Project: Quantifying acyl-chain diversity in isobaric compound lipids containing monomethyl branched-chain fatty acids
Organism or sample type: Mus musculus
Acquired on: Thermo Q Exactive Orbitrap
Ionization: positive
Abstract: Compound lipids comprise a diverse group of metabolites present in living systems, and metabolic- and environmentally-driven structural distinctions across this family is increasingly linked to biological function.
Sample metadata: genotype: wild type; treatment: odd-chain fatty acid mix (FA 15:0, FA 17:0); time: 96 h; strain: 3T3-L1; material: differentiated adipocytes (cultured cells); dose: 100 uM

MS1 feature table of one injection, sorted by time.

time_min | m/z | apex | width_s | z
27.42 | 605.5503 | 8.9e5 | 7 | 1
27.42 | 886.8224 | 6.2e5 | 8 | 1
27.42 | 904.8706 | 3.9e5 | 10 | 1
27.42 | 946.9169 | 3.7e5 | 9 | 1
27.42 | 970.8776 | 3.2e5 | 29 | 1
27.42 | 883.7497 | 2.8e5 | 8 | 1
27.43 | 591.5347 | 1.3e6 | 17 | -
27.43 | 932.9015 | 6.4e5 | 8 | 1
27.43 | 1772.5857 | 3.8e5 | 5 | 1
27.45 | 892.9051 | 2.9e5 | 5 | 1
27.46 | 926.8505 | 3.7e5 | 10 | -
27.49 | 874.8224 | 1.2e6 | 15 | 1
27.49 | 924.8399 | 6.7e5 | 7 | 1
27.50 | 1102.9950 | 3.0e5 | 24 | -
27.52 | 900.8376 | 8.3e5 | 8 | 1
27.53 | 865.8411 | 1.2e6 | 10 | -
27.53 | 878.8534 | 9.6e5 | 10 | 1
27.53 | 920.9010 | 8.3e5 | 10 | 1
27.53 | 1690.5463 | 3.2e5 | 7 | 1
27.55 | 936.8952 | 2.4e6 | 8 | 1
27.55 | 922.8769 | 1.8e6 | 9 | 1
27.55 | 950.9106 | 1.8e6 | 8 | 1
27.55 | 577.5542 | 1.2e6 | 10 | 1
27.55 | 579.5352 | 1.1e6 | 8 | 1
27.55 | 549.5238 | 1.1e6 | 10 | 1
27.55 | 887.7465 | 9.9e5 | 8 | 1
27.55 | 930.8475 | 9.6e5 | 8 | 1
27.55 | 593.5499 | 9.0e5 | 9 | 1
27.55 | 591.5708 | 7.7e5 | 11 | 1
27.55 | 896.8504 | 6.8e5 | 14 | 1
27.55 | 984.8943 | 3.3e5 | 25 | 1
27.56 | 890.8153 | 3.0e6 | 3 | 1
27.56 | 806.7235 | 2.9e6 | 3 | 1
27.56 | 577.5191 | 2.8e6 | 9 | 1
27.56 | 904.8317 | 2.8e6 | 3 | 1
27.56 | 818.7236 | 2.6e6 | 3 | 1
27.56 | 874.7841 | 2.4e6 | 3 | 1
27.56 | 796.7382 | 2.3e6 | 3 | 1
27.56 | 792.7077 | 2.2e6 | 3 | 1
27.56 | 908.8601 | 1.6e6 | 8 | 1
